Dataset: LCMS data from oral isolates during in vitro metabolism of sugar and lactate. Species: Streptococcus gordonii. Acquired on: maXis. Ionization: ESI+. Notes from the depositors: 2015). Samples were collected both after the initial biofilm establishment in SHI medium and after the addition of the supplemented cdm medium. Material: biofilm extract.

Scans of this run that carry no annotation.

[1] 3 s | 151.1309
strong (>30%): 135.104 134.096
medium (5-30%): 120.084 136.108 151.132 88.962 132.003 129.018 117.058 133.089 107.064 122.098 148.111
weak (<5%): 121.084

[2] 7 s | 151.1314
strong (>30%): 135.103 134.095
medium (5-30%): 136.106 151.131 120.081

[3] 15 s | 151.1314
strong (>30%): 135.104 134.095
medium (5-30%): 151.131 120.082 136.108
weak (<5%): 121.084

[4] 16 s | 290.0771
strong (>30%): 200.043 191.038
medium (5-30%): 158.996 182.030 146.024 110.974 124.955 209.051 228.967 98.974 246.064 160.000 206.961 170.038

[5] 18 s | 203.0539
strong (>30%): 203.052
medium (5-30%): 156.034 147.029 114.025 131.004 148.031 137.102 126.060 111.020 140.948 174.025 188.146 126.026 201.055

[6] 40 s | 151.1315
strong (>30%): 135.103
medium (5-30%): 134.096 151.130 120.085 132.002 120.142 148.111
weak (<5%): 93.077 112.956 111.008 106.061 122.099 137.107

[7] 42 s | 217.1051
strong (>30%): 217.104
medium (5-30%): 165.003 143.009 184.993 154.938 131.001 175.997 113.967 144.075 197.109 132.007 187.928 193.007 153.128

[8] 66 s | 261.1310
strong (>30%): 261.130
medium (5-30%): 134.978 193.007 176.005 231.074 164.939 244.114 105.072 136.072 241.042 259.088 237.088 141.926 185.080

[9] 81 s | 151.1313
strong (>30%): 135.103 134.096
medium (5-30%): 151.128 132.004 120.081 119.017 129.024 119.080 148.004 135.997 122.059 139.066 110.010 121.089

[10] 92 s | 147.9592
strong (>30%): 135.103 134.095 106.003 120.081
medium (5-30%): 122.097 110.981 124.012 112.954 79.940 123.921 132.004 113.965

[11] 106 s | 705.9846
strong (>30%): 644.011
medium (5-30%): 685.966 379.742 645.014 608.585 471.917 233.121 374.941 394.908 658.988 551.828 602.006 397.669 502.974

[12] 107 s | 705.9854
strong (>30%): 644.007
medium (5-30%): 705.977 645.021 519.991 615.053 361.007 586.634 496.239 603.022 437.797 622.028 583.418 605.456 549.969

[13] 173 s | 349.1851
strong (>30%): 349.180
medium (5-30%): 227.945 283.081 311.166 114.979 256.873 320.917 339.115 331.010 260.837 327.222 305.996 308.266 328.996

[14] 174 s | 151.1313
strong (>30%): 135.103 134.095 151.129
medium (5-30%): 136.110 132.004 128.986 148.111 141.971 119.074 107.074 120.077 110.975 120.092
weak (<5%): 134.941

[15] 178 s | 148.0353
strong (>30%): 135.104 134.094
medium (5-30%): 120.080 104.052 106.065 130.034 128.945 135.149 103.058 89.015 146.146 106.004 110.975 104.009

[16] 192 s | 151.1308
strong (>30%): 135.103
medium (5-30%): 134.096 136.106 151.130 92.050 132.002 117.067 124.090 110.973 134.939 148.123 120.079 124.068 99.986

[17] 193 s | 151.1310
strong (>30%): 135.103 134.095 151.129
medium (5-30%): 136.108 132.001 120.078 132.028 110.008 90.976 122.094 148.109 131.074 119.072 118.059

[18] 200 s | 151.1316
strong (>30%): 135.104 134.094 120.081
medium (5-30%): 136.108 151.131 122.094 100.985 93.071 132.001 117.056 147.021 113.961 136.837
weak (<5%): 135.170

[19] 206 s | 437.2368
strong (>30%): 437.233
medium (5-30%): 175.986 115.956 214.009 374.957 216.931 399.998 219.946 333.222 369.940 194.109 330.192 403.217 408.972

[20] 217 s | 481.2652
strong (>30%): 481.260
medium (5-30%): 390.456 279.154 248.117 333.397 342.230 439.494 211.143 419.691 363.212 232.074 368.889 439.974 310.921

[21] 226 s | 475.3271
strong (>30%): 475.325
medium (5-30%): 262.918 174.966 451.956 295.189 457.315 282.944 191.024 278.025 246.077 449.176 267.117 435.045 319.959

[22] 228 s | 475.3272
strong (>30%): 475.326
medium (5-30%): 319.051 433.506 310.963 312.949 433.987 245.952 330.029 328.260 337.980 378.042 414.245 211.131 359.176

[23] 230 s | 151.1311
strong (>30%): 135.103
medium (5-30%): 151.129 134.095 120.081 136.107 121.089 119.004 132.004 149.023
weak (<5%): 116.929

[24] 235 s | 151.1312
strong (>30%): 135.104 134.096 151.129
medium (5-30%): 120.081 136.109 128.986 132.006 116.932 119.046 93.065 121.087
weak (<5%): 110.006 101.956 135.013

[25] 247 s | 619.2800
strong (>30%): 540.005 477.989 475.989 455.983 558.016 393.968
medium (5-30%): 413.977 331.955 373.961 289.947 457.982 321.127 351.958 269.937

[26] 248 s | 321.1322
strong (>30%): 321.130
medium (5-30%): 271.975 109.063 236.963 167.016 96.996 164.944 207.885 299.087 319.151 196.133 166.942 239.087 272.971

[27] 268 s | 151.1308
strong (>30%): 135.104 136.105
medium (5-30%): 134.095 151.133 120.080 110.007 116.053 107.070 122.065 122.098 119.076 93.071
weak (<5%): 134.179 132.894

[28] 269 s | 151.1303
strong (>30%): 135.104
medium (5-30%): 134.096 151.131 120.080 136.106
weak (<5%): 132.002 131.955 106.065

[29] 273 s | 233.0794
strong (>30%): 233.080
medium (5-30%): 171.097 229.143 105.062 197.012 84.959 204.928 106.037 197.870 194.001 122.964 144.979 107.970 130.935

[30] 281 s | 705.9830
strong (>30%): 644.008
medium (5-30%): 590.807 645.007 521.432 378.461 603.051 453.972 600.058 383.873 501.703 398.945 448.970 644.088 436.466

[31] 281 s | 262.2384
strong (>30%): 262.236
medium (5-30%): 200.199 156.177 209.060 102.089 149.984 147.956 226.146 230.138 148.000 146.116 204.931 260.169 174.993

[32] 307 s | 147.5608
strong (>30%): 135.105 124.013 106.004
medium (5-30%): 134.095 132.004 120.079 125.021 117.037 122.107 136.111 136.876 121.082

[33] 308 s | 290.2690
strong (>30%): 290.271
medium (5-30%): 272.257 239.004 161.965 167.987 140.972 187.070 262.828 171.089 115.950 206.087 231.986 181.055 247.271

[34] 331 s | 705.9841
strong (>30%): 644.007
medium (5-30%): 622.024 294.998 335.096 645.021 411.892 571.007 168.972 662.838 702.968 623.032 189.013 538.868 341.969

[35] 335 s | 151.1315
strong (>30%): 135.103
medium (5-30%): 151.130 134.096 136.107 120.081 106.063 149.009
weak (<5%): 124.017 111.979 132.002 137.109

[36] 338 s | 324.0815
strong (>30%): 157.096
medium (5-30%): 288.357 182.940 299.094 194.007 202.950 263.154 324.079 202.888 285.276 262.931 220.998 227.027 299.886

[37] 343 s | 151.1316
strong (>30%): 135.104 134.096
medium (5-30%): 136.106 151.129 120.081
weak (<5%): 147.098 106.064 122.083 132.011

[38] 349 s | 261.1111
strong (>30%): 261.110
medium (5-30%): 130.062 195.000 223.071 133.061 145.983 200.948 245.120 191.999 214.190 98.974 212.943 145.073 193.010

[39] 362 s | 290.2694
strong (>30%): 290.268
medium (5-30%): 228.232 229.230 267.006 242.934 148.029 249.096 262.131 190.868 271.166 205.924 275.198 257.119 111.958

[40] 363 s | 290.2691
strong (>30%): 290.266
medium (5-30%): 228.229 288.162 149.133 207.914 150.966 173.136 221.907 257.994 282.137 184.201 267.937 171.923 146.117

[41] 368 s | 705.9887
strong (>30%): 644.005
medium (5-30%): 645.015 348.931 213.105 275.995 497.820 628.827 703.966 564.548 592.555 455.985 530.964 650.902 207.059

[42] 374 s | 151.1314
strong (>30%): 135.104 134.096
medium (5-30%): 151.130 136.107 120.080

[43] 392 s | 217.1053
strong (>30%): 217.105
medium (5-30%): 174.988 196.962 110.973 200.192 191.107 215.155 169.974 176.954 132.001 176.997 134.962 169.098 175.994

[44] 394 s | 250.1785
strong (>30%): 250.176
medium (5-30%): 184.948 218.958 212.037 161.988 230.014 185.926 217.089 231.901 241.129 190.079 210.914 150.072 160.986

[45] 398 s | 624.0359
strong (>30%): 622.028
medium (5-30%): 540.003 477.991 475.992 393.967
weak (<5%): 558.018 351.957

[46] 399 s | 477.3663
strong (>30%): 250.178 251.181
medium (5-30%): 282.165 416.477 289.002 246.965 186.991 373.444 309.207 449.801 434.170 463.019 327.990 358.079

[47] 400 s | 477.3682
strong (>30%): 250.175
medium (5-30%): 251.182 332.950 404.958 347.000 382.424 294.045 401.692 403.957 278.247 309.999 389.858 422.010 343.192

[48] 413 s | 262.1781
strong (>30%): 262.177
medium (5-30%): 156.972 175.923 174.974 176.949 200.996 130.999 141.954 180.905 193.882 207.011 192.999 228.072 167.975

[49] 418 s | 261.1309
strong (>30%): 261.129
medium (5-30%): 217.157 244.908 177.028 125.959 134.939 158.053 217.926 259.089 161.996 232.991 161.062 147.103 176.002

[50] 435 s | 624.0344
strong (>30%): 622.028
medium (5-30%): 540.004 477.990 393.971 558.013 475.997
weak (<5%): 624.036

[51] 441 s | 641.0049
strong (>30%): 427.470 387.771 213.140 521.214 301.916 514.362 549.910 589.633 545.983 218.958 411.916 479.950 378.957 535.980

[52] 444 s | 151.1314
strong (>30%): 135.104 134.096
medium (5-30%): 151.130 136.107 120.080 107.074
weak (<5%): 118.980

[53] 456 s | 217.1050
strong (>30%): 217.105
medium (5-30%): 94.904 177.118 215.135 133.938 135.041 129.131 128.059 133.036 148.005 155.020 140.913 192.980 193.002

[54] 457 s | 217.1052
strong (>30%): 217.104
medium (5-30%): 197.054 186.124 143.016 215.252 131.001 182.111 101.952 165.026 191.079 174.987 134.958 133.921 132.825

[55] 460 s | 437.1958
strong (>30%): 437.192
medium (5-30%): 400.963 392.445 232.205 380.877 190.925 393.040 209.916 366.085 129.987 413.942 119.078 169.075
weak (<5%): 332.087

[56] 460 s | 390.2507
strong (>30%): 390.249
medium (5-30%): 132.044 230.152 324.131 213.899 274.967 215.122 301.981 338.658 149.019 254.049 373.952 211.079 115.058

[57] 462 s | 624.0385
strong (>30%): 622.028
medium (5-30%): 540.006 477.990 558.016
weak (<5%): 393.969 289.941 415.971 455.988 413.974

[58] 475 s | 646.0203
strong (>30%): 644.010
medium (5-30%): 646.023 314.991 596.461 364.982 591.775 188.144 387.156 586.505 416.172 314.387 357.665 468.896 552.779

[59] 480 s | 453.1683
strong (>30%): 453.164
medium (5-30%): 168.941 307.928 310.237 136.005 108.902 252.934 395.118 268.260 330.102 339.941 135.001 214.184 214.150

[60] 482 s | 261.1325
strong (>30%): 261.130
medium (5-30%): 203.140 135.078 161.062 231.157 107.087 137.135 198.989 239.045 230.108 200.195 259.118 179.148 209.942

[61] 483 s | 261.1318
strong (>30%): 261.129
medium (5-30%): 259.281 203.135 227.831 240.203 202.010 202.973 161.110 219.170 259.114 240.907 149.911 214.922 159.978

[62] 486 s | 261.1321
strong (>30%): 261.129
medium (5-30%): 203.140 259.163 259.281 126.940 106.939 218.914 229.137 229.984 256.000 101.952 219.114 149.009 172.943

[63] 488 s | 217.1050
strong (>30%): 217.104
medium (5-30%): 195.114 128.984 189.961 98.974 133.096 187.032 114.919 197.012 215.115 172.090 198.955 181.980

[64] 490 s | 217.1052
strong (>30%): 217.103
medium (5-30%): 214.919 147.002 170.086 161.970 157.009 153.957 129.074 150.124

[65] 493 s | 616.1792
strong (>30%): 616.176 557.161
medium (5-30%): 558.169 555.161 498.152 614.174 265.860 327.007 555.989 366.138 417.013 499.166 268.045 304.890

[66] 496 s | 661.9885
strong (>30%): 659.984
medium (5-30%): 618.176 578.450 647.214 657.198 408.832 486.864 218.952 660.145 204.997 363.948 578.498 641.033 461.770

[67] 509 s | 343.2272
strong (>30%): 343.225
medium (5-30%): 164.922 180.017 128.986 219.878 116.051 326.320 172.827 211.209 341.212 154.934 299.035 312.833 258.865

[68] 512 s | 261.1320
strong (>30%): 261.129
medium (5-30%): 259.169 143.031 98.964 203.144 111.115 187.073 174.135 187.147 158.945 180.945 235.916 162.115 173.118

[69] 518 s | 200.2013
strong (>30%): 200.199
medium (5-30%): 178.084 177.092 165.082 129.115 168.083 167.982 159.073 120.055 189.057 102.092 140.993 158.965 187.095

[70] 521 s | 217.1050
strong (>30%): 217.103
medium (5-30%): 160.923 188.065 101.946 197.029 199.087 182.950 200.201 171.032 199.121 143.050 180.137 201.038 174.012

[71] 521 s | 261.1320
strong (>30%): 261.132
medium (5-30%): 129.057 217.976 176.032 259.163 210.990 165.203 230.951 101.059 186.981 136.977 226.176 236.042 112.045

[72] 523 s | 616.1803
strong (>30%): 616.174 557.163
medium (5-30%): 558.159 532.309 544.663 598.159 486.974 238.962 559.182 135.003 403.993 537.418 543.804 470.950

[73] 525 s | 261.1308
strong (>30%): 261.129
medium (5-30%): 189.931 238.159 169.049 157.988 233.146 139.932 219.925 220.874 101.945 203.137 216.934 149.055 173.094

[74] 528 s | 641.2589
strong (>30%): 136.035 422.473 180.068 288.911 350.889 583.151 413.174 289.172 521.937 180.175 367.164 598.271 431.115 583.103

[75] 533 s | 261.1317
strong (>30%): 261.130
medium (5-30%): 236.029 205.125 179.964 199.917 145.099 214.164 102.983 93.054 201.159 259.086 161.055 217.195 234.967

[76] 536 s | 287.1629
strong (>30%): 287.160
medium (5-30%): 266.058 193.013 232.023 173.155 259.038 148.948 285.226 223.044 146.951 180.966 201.193 214.931 237.954

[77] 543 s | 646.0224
strong (>30%): 644.014
medium (5-30%): 553.228 359.361 564.955 392.468 505.079 522.956 583.756 591.161 278.955 565.850 335.224 217.084 136.918

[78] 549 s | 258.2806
strong (>30%): 186.108 107.083 241.027 236.109 241.921 164.952 222.916 137.980 185.032 222.192 131.165 168.985 230.246 182.956

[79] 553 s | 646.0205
strong (>30%): 644.007
medium (5-30%): 429.109 505.813 402.443 168.992 555.210 611.348 559.241 366.775 541.972 289.084 573.893 356.977 326.953

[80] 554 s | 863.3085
strong (>30%): 622.026 242.284
medium (5-30%): 243.285 623.026 240.191 558.035 464.228 284.312 644.025 818.054 596.797 796.117 802.868
weak (<5%): 458.027

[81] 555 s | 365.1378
strong (>30%): 365.137
medium (5-30%): 325.212 351.288 333.276 313.023 242.978 324.941 105.076 95.088 344.045 238.218 219.866 212.235 334.146

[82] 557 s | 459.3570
strong (>30%): 459.351
medium (5-30%): 408.880 342.102 414.027 211.890 228.072 403.677 361.019 377.919 457.282 324.163 199.219 434.917 379.274

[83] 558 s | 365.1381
strong (>30%): 365.134
medium (5-30%): 349.278 247.109 243.164 342.039 177.166 129.090 189.044 135.006
weak (<5%): 149.135 160.921 282.138 209.985 291.152

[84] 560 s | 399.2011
strong (>30%): 399.198
medium (5-30%): 332.943 135.001
weak (<5%): 378.755 387.179 343.218 339.185 373.960 224.157 341.217 364.327 243.950 257.225 347.000

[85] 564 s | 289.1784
strong (>30%): 289.177
medium (5-30%): 287.316 263.251 175.109 275.113 270.196 203.021 233.225 159.953 128.982 160.023 264.029 287.158 146.108

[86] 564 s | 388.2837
strong (>30%): 388.279
medium (5-30%): 245.179 147.117 112.990 265.980 362.416 101.952 215.179 344.011 248.058 322.867 289.182 372.203 294.776

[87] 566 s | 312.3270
strong (>30%): 312.326
medium (5-30%): 229.957 273.178 282.085 271.169 232.023 226.901 291.230 203.918 290.999 291.726 225.079 310.251 297.296

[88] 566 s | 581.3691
strong (>30%): 581.363
medium (5-30%): 479.279 226.955 294.248 520.006 509.957 199.101 310.216 313.204 372.952 493.747 310.192 266.171 220.206

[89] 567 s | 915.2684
strong (>30%): 294.240
medium (5-30%): 295.241 644.011 645.006 552.339 731.804 289.209 804.901 100.951 774.733 291.219 727.676 791.127 478.186

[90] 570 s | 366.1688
strong (>30%): 199.181 237.014
medium (5-30%): 194.008 200.185 143.118 149.126 320.258 201.190 351.149 255.937 366.173 238.015 91.053 363.258

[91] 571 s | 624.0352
strong (>30%): 622.029
medium (5-30%): 540.007 393.973 413.979 455.984 477.990 351.959 624.027 331.954
weak (<5%): 475.989 558.019
